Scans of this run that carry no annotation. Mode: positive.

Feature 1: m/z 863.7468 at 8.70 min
++++ (above 70% of base peak): 497.307; 569.331; 665.389
+++ (30-70%): 315.103; 570.338; 668.397; 817.469; 830.523; 831.535
++ (10-30%): 119.985; 246.114; 269.065; 288.936; 334.178; 341.260; 347.192; 355.182; 356.293; 373.276; 475.341; 477.255; 498.315; 514.253; 623.397; 649.441; 657.365; 666.391; 705.420; 707.439; 725.445; 753.415; 799.461; 802.359; 818.499; 829.514; 859.529

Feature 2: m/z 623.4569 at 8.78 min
++++ (above 70% of base peak): 531.237; 550.256; 551.262; 559.233; 605.275
+++ (30-70%): 476.221; 477.226; 485.233; 515.244; 532.240; 533.248; 549.248; 560.236
++ (10-30%): 459.215; 460.220; 475.216; 478.231; 486.207; 486.233; 487.242; 493.222; 494.270; 499.209; 503.244; 504.246; 505.254; 516.247; 521.252; 522.249; 541.225; 552.266; 577.243; 606.277
+ (below 10%): 487.209; 513.227; 607.283

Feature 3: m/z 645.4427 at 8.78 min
++++ (above 70% of base peak): 537.224
+++ (30-70%): 380.915; 510.230; 533.262; 555.232; 581.218; 582.222; 627.255; 643.348
++ (10-30%): 149.058; 197.127; 250.150; 262.141; 263.122; 277.156; 291.168; 299.060; 313.206; 336.209; 373.239; 379.236; 451.340; 483.301; 499.251; 506.264; 511.235; 512.256; 513.232; 529.271; 538.226; 556.237; 557.228; 583.272; 583.796; 601.275; 643.386

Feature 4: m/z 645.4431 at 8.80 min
++++ (above 70% of base peak): 537.229
+++ (30-70%): 151.112; 317.219; 366.204; 475.312; 509.225; 512.294; 533.238; 538.230; 554.229; 555.230; 557.222; 571.230; 572.229; 579.448; 581.211; 601.278
++ (10-30%): 209.028; 269.061; 307.252; 313.202; 331.164; 364.138; 413.771; 466.525; 472.267; 483.248; 500.244; 553.223; 557.321; 558.345; 584.278; 598.399; 607.554; 641.398; 642.407

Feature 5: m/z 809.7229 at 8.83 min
++++ (above 70% of base peak): 553.259
+++ (30-70%): 132.085; 185.127; 189.076; 189.125; 213.083; 239.241; 259.016; 277.168; 313.276; 314.288; 335.189; 335.268; 358.224; 369.113; 371.184; 390.114; 402.284; 438.172; 450.270; 457.212; 459.299; 464.284; 475.311; 476.344; 497.297; 534.064; 551.455; 551.726; 554.262; 563.174; 564.123; 678.365; 681.415; 752.422; 805.491

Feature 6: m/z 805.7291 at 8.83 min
++++ (above 70% of base peak): 313.272; 497.310; 553.271
+++ (30-70%): 137.140; 158.965; 203.178; 213.141; 226.953; 231.173; 257.248; 268.173; 271.127; 276.927; 277.175; 385.225; 389.231; 391.208; 400.080; 405.223; 424.409; 439.235; 472.881; 473.205; 508.074; 516.255; 555.349; 563.339; 571.277; 590.448; 591.457; 644.455; 663.384; 760.236; 777.393; 802.473; 803.468

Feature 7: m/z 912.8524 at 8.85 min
++++ (above 70% of base peak): 201.163; 220.119; 288.920; 362.917; 479.327; 768.381; 908.653
+++ (30-70%): 200.163; 226.948; 243.085; 265.054; 296.902; 313.268; 317.147; 330.277; 357.192; 369.243; 430.905; 437.181; 438.199; 441.184; 447.235; 453.208; 463.307; 491.169; 491.368; 634.499; 641.167; 672.082; 698.551; 841.377; 841.711; 874.424; 887.386; 896.167; 910.605

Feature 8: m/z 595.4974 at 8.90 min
++++ (above 70% of base peak): 421.238; 508.281; 533.234; 567.289
+++ (30-70%): 153.127; 185.886; 221.130; 227.954; 251.157; 252.872; 252.983; 267.177; 307.230; 317.083; 327.947; 355.911; 357.170; 428.216; 434.248; 436.265; 461.235; 463.207; 481.249; 493.261; 494.270; 507.254; 509.288; 521.279; 525.276; 539.275; 568.290; 584.542; 593.275; 593.868
++ (10-30%): 414.214; 579.296

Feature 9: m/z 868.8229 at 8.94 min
++++ (above 70% of base peak): 226.953; 362.926; 864.518; 865.527; 866.523
+++ (30-70%): 109.028; 165.128; 184.035; 200.165; 205.117; 278.147; 282.140; 292.891; 313.086; 313.280; 320.131; 337.121; 393.276; 429.168; 492.188; 507.037; 509.199; 552.379; 565.347; 592.295; 596.175; 662.419; 666.342; 676.612; 690.982; 698.418; 761.749; 794.240; 830.514; 834.561; 865.612

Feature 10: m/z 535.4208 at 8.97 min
++++ (above 70% of base peak): 434.248; 448.212
+++ (30-70%): 113.062; 121.102; 123.116; 133.060; 158.961; 187.076; 199.108; 241.163; 253.145; 261.922; 271.075; 281.298; 329.989; 349.761; 361.811; 401.949; 419.215; 419.346; 433.200; 435.252; 436.259; 447.216; 461.237; 462.224; 465.288; 491.216; 495.292; 496.763; 506.232; 507.275; 530.048; 533.218; 533.265; 533.307

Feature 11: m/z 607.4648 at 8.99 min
++++ (above 70% of base peak): 533.254; 534.257; 535.268
+++ (30-70%): 536.271
++ (10-30%): 434.244; 447.216; 460.221; 461.230; 462.240; 505.218; 550.260
+ (below 10%): 119.139; 132.045; 431.190; 433.204; 433.231; 448.226; 474.231; 476.266; 477.264; 487.243; 489.271; 491.244; 493.263; 498.063; 507.237; 517.266; 519.246; 520.245; 561.247; 578.258; 579.279; 580.296; 589.285; 605.418; 605.832

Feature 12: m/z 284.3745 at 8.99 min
++++ (above 70% of base peak): 95.085; 102.091; 125.133; 140.107; 172.171; 184.162; 197.158; 209.184; 214.221; 217.198; 220.011; 220.935; 228.117; 243.883; 248.240; 265.243; 268.307
+++ (30-70%): 186.954

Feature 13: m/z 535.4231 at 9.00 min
++++ (above 70% of base peak): 435.248
+++ (30-70%): 420.254; 433.205; 434.247; 447.219; 463.293; 507.282
++ (10-30%): 90.980; 128.954; 145.103; 223.126; 226.030; 251.123; 264.867; 302.219; 311.156; 362.939; 406.220; 419.178; 419.215; 448.215; 460.237; 461.234; 489.253; 490.244; 508.269; 527.270; 533.265; 533.562

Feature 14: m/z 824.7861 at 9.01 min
++++ (above 70% of base peak): 131.082; 158.968; 226.947; 253.269; 314.270; 319.274; 396.186; 401.263; 477.926; 502.866; 689.493; 787.576
+++ (30-70%): 130.063; 159.121; 191.101; 193.125; 240.898; 242.922; 257.201; 326.201; 397.342; 399.210; 403.227; 403.255; 423.209; 430.901; 442.259; 496.267; 523.258; 539.258; 562.234; 625.421; 639.415; 805.504; 806.201; 815.469

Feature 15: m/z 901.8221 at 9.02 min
++++ (above 70% of base peak): 165.161; 226.952; 259.175
+++ (30-70%): 203.139; 227.052; 228.033; 259.157; 301.203; 327.107; 337.169; 363.205; 377.219; 397.319; 414.265; 424.893; 430.943; 463.230; 467.522; 484.210; 539.323; 542.882; 562.451; 609.241; 619.241; 621.466; 627.931; 667.155; 689.227; 703.291; 709.425; 731.454; 747.729; 763.497; 832.512; 899.584; 899.636

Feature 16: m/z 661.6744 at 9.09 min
++++ (above 70% of base peak): 226.955; 659.410
+++ (30-70%): 147.082; 167.088; 171.805; 175.117; 189.080; 226.086; 227.957; 243.941; 248.239; 254.891; 309.270; 351.349; 369.215; 375.191; 383.153; 383.246; 424.890; 440.367; 441.207; 442.905; 449.238; 454.864; 459.117; 465.221; 483.083; 597.241; 605.501; 623.434; 628.905; 659.369

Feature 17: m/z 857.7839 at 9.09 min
++++ (above 70% of base peak): 313.274; 315.147
+++ (30-70%): 105.069; 139.074; 160.126; 216.023; 226.955; 251.128; 283.018; 295.220; 362.930; 377.217; 395.151; 430.920; 431.271; 437.358; 441.320; 452.000; 498.927; 533.426; 579.362; 583.873; 660.057; 693.460; 705.432; 719.419; 722.443; 748.492; 776.533; 801.503; 830.814; 842.427; 853.511; 853.662; 855.349; 855.803

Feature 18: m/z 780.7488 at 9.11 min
++++ (above 70% of base peak): 189.086; 201.163; 235.098; 423.349; 423.359
+++ (30-70%): 143.085; 154.925; 161.099; 200.174; 220.101; 261.117; 277.144; 293.135; 301.133; 311.246; 320.272; 333.160; 340.269; 344.118; 346.803; 362.930; 369.123; 430.904; 466.529; 489.334; 532.292; 542.220; 569.306; 578.893; 582.367; 722.673; 761.855; 777.565; 778.408; 778.474; 779.019

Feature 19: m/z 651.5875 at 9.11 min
++++ (above 70% of base peak): 615.424
+++ (30-70%): 616.429
++ (10-30%): 226.949; 649.445
+ (below 10%): 127.105; 135.084; 141.050; 188.144; 201.090; 241.196; 265.170; 265.961; 277.234; 289.183; 291.105; 346.777; 376.256; 400.365; 422.916; 430.929; 434.342; 474.134; 489.374; 497.963; 521.255; 523.132; 536.242; 543.723; 563.298; 563.940; 573.429; 599.962; 604.464; 617.437; 619.367; 648.672

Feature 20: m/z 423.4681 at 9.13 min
++++ (above 70% of base peak): 220.942; 421.230
+++ (30-70%): 158.962; 160.009; 188.170; 191.038; 198.104; 203.915; 218.918; 224.920; 226.953; 288.924; 292.058; 301.069; 310.943; 350.189; 353.159; 366.237; 381.132; 405.151; 421.279

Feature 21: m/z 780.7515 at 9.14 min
++++ (above 70% of base peak): 423.340
+++ (30-70%): 120.093; 144.102; 158.961; 167.072; 181.101; 184.101; 201.168; 207.101; 221.084; 229.150; 239.957; 261.141; 264.933; 299.879; 381.305; 401.203; 404.326; 413.366; 422.358; 424.347; 443.892; 454.247; 469.240; 477.347; 509.958; 555.380; 573.384; 577.613; 592.173; 626.853; 720.328; 740.617; 777.554; 778.477; 778.577

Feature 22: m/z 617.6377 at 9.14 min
++++ (above 70% of base peak): 97.101; 177.109; 217.106; 228.214; 230.121; 455.354; 456.833; 466.533; 484.932; 602.599; 614.334; 615.419; 615.621
+++ (30-70%): 145.066; 191.162; 238.142; 260.123; 363.216; 412.941; 438.218; 484.866; 533.842; 561.280; 577.359; 595.028; 596.504; 599.472; 615.328; 615.488

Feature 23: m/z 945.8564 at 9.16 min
++++ (above 70% of base peak): 463.137
+++ (30-70%): 319.099; 347.094; 423.267; 464.149; 466.530; 547.235; 555.314; 591.226; 659.366; 731.379; 801.455
++ (10-30%): 97.065; 170.053; 226.948; 257.060; 333.082; 363.087; 395.283; 447.903; 455.082; 534.222; 535.159; 541.328; 548.239; 605.246; 619.256; 675.360; 689.328; 690.387; 703.344; 732.381; 759.412; 843.469; 927.572; 943.970

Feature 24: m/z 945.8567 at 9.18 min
++++ (above 70% of base peak): 347.091; 659.355
+++ (30-70%): 201.038; 363.094; 461.342; 463.143; 464.143; 477.168; 519.200; 535.164; 547.237; 548.242; 660.372; 731.381; 732.385; 745.398; 759.408; 801.460; 802.464
++ (10-30%): 229.140; 258.067; 346.094; 361.107; 373.203; 405.132; 423.261; 536.165; 555.313; 585.331; 675.308; 689.329; 746.397; 831.451; 832.487; 844.511; 929.559

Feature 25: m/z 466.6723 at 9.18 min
++++ (above 70% of base peak): 109.102; 162.838; 175.113; 226.950; 232.135; 308.324; 315.704; 403.278; 447.663; 463.776; 464.283; 464.313
+++ (30-70%): 187.159; 240.268; 257.188; 265.960; 314.274; 364.795; 419.858; 463.302; 464.146

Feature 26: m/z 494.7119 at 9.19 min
++++ (above 70% of base peak): 116.050; 129.052; 140.072; 168.063; 172.122; 242.282; 243.291; 264.194; 270.306; 270.856; 288.918; 296.169; 312.935; 320.786; 359.883; 362.931; 368.143; 395.148; 395.271; 435.202; 451.270; 455.124; 463.270; 479.309; 484.524; 491.821; 492.383; 492.802
+++ (30-70%): 158.959; 177.109; 189.003; 220.939; 224.997; 272.318; 407.882; 409.148

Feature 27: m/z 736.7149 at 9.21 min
++++ (above 70% of base peak): 142.159; 158.960; 179.074; 213.075; 226.945; 303.159; 305.166; 357.197; 364.935; 397.219; 429.258; 430.917; 445.989; 565.245; 631.408; 667.552; 683.042; 721.737; 733.423; 733.526
+++ (30-70%): 152.133; 159.112; 162.939; 199.090; 233.191; 266.164; 268.960; 334.175; 381.306; 413.947; 423.248; 473.355; 533.794; 559.371; 614.361; 695.862

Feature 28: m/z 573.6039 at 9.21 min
++++ (above 70% of base peak): 134.086; 173.097; 173.152; 212.002; 221.078; 311.950; 313.279; 317.211; 371.164; 403.281; 451.392; 471.245; 496.567; 551.330; 555.463; 570.353; 571.321
+++ (30-70%): 163.056; 226.947; 310.195; 412.285; 431.247; 452.242; 480.768; 503.364; 508.380; 535.225; 571.392

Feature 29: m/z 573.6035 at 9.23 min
++++ (above 70% of base peak): 195.208; 304.974; 329.807; 444.189; 447.289; 483.368; 534.071; 541.314; 571.311
+++ (30-70%): 125.136; 245.097; 288.928; 317.247; 349.176; 437.237; 457.266; 526.356; 534.259; 570.467; 571.421

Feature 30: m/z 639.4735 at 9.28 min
++++ (above 70% of base peak): 535.269; 552.271; 579.261
+++ (30-70%): 421.245; 422.242; 451.211; 465.227; 466.232; 492.222; 503.242; 507.272; 536.274; 553.273; 621.273
++ (10-30%): 337.152; 406.222; 407.225; 408.222; 452.225; 467.239; 477.260; 480.230; 480.261; 504.240; 508.285; 509.284; 523.236; 524.240; 537.258; 551.266; 561.248; 581.264; 593.279; 622.278; 623.434; 637.459

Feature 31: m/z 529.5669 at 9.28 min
++++ (above 70% of base peak): 202.116; 226.955; 241.119; 243.122; 256.964; 257.142; 263.056; 265.226; 297.072; 361.165; 376.313; 377.166; 395.736; 403.152; 425.230; 494.965; 527.289; 527.321; 527.403; 527.490; 527.824
+++ (30-70%): 173.098

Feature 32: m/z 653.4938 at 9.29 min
++++ (above 70% of base peak): 565.243
+++ (30-70%): 480.263; 566.249
++ (10-30%): 113.022; 133.062; 141.093; 147.080; 203.982; 226.958; 243.131; 248.014; 275.171; 313.151; 329.111; 337.167; 410.693; 421.231; 465.230; 466.233; 481.260; 482.260; 492.202; 503.201; 504.251; 521.251; 523.258; 530.355; 537.271; 547.237; 548.234; 580.293; 589.233; 620.320; 636.364; 651.389
+ (below 10%): 283.269

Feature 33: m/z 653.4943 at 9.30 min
++++ (above 70% of base peak): 565.244
+++ (30-70%): 465.225; 480.254; 566.248
++ (10-30%): 503.247; 521.251; 538.245; 567.247; 580.277; 621.270
+ (below 10%): 229.090; 277.190; 294.208; 297.277; 301.173; 343.088; 355.871; 447.885; 466.234; 467.302; 476.226; 479.247; 481.243; 526.255; 551.261; 565.113; 565.340; 565.768; 577.267; 581.276; 581.347; 593.271; 611.209; 622.377; 651.400; 651.416

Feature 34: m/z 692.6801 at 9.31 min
++++ (above 70% of base peak): 385.227
+++ (30-70%): 67.086; 156.091; 158.965; 164.152; 164.920; 185.091; 200.160; 205.102; 220.934; 225.130; 226.953; 227.110; 238.143; 271.142; 282.161; 311.296; 314.271; 326.367; 329.093; 332.172; 404.854; 420.842; 420.903; 424.249; 443.276; 452.852; 454.285; 472.266; 504.245; 519.341; 547.260; 555.093; 573.359; 690.435; 690.511

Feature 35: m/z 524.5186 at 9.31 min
++++ (above 70% of base peak): 522.596
+ (below 10%): 123.078; 184.888; 202.894; 213.158; 215.109; 215.141; 246.077; 256.985; 272.191; 283.171; 289.128; 295.195; 371.971; 385.226; 388.842; 452.776; 464.523; 480.525; 508.435; 521.792; 522.361

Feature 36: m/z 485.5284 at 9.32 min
++++ (above 70% of base peak): 151.154; 212.058; 229.084; 342.160; 482.281; 482.530
+++ (30-70%): 131.084; 160.078; 209.113; 216.925; 252.097; 253.815; 254.123; 321.975; 354.255; 399.162; 402.659; 448.380; 483.295; 483.347

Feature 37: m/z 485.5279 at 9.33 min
++++ (above 70% of base peak): 111.088; 129.988; 139.071; 158.968; 186.097; 213.946; 215.959; 219.178; 305.936; 312.152; 349.899; 352.898; 376.204; 378.210; 411.229; 430.085; 442.297; 449.784; 481.259; 482.263; 483.254; 483.308; 483.361

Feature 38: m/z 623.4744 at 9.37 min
++++ (above 70% of base peak): 545.255; 550.257
+++ (30-70%): 459.216; 477.229; 478.231; 551.258; 605.271
++ (10-30%): 173.054; 226.951; 233.126; 313.250; 408.229; 413.369; 450.245; 460.219; 464.213; 475.212; 513.212; 517.258; 521.248; 531.235; 533.243; 536.234; 546.257; 547.257; 549.168; 559.231; 564.263; 585.406; 595.260; 606.276; 608.279; 620.380; 621.296; 621.471; 621.764

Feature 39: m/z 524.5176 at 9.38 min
++++ (above 70% of base peak): 522.597
++ (10-30%): 521.385; 521.579
+ (below 10%): 189.090; 226.952; 237.221; 260.243; 266.881; 268.910; 300.233; 317.898; 363.028; 366.917; 407.868; 411.876; 433.380; 456.282; 480.274; 480.527; 513.371; 518.237; 518.328; 521.240; 521.306; 522.249

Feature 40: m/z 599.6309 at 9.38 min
++++ (above 70% of base peak): 597.382
+++ (30-70%): 115.072; 181.084; 192.939; 193.127; 214.168; 223.075; 226.956; 235.129; 242.918; 243.122; 303.232; 357.146; 362.930; 385.235; 395.203; 430.920; 439.344; 507.263; 520.927; 529.329; 541.270; 549.979; 558.500; 565.234; 566.692; 584.410; 596.371; 596.497; 597.249

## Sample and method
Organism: Cyanobacteria
MS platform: maXis
Preparation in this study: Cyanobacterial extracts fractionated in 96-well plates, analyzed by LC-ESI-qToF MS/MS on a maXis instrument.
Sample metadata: method: LC-ESI-qToF MS/MS, maXis
Data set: Cyanobacteria
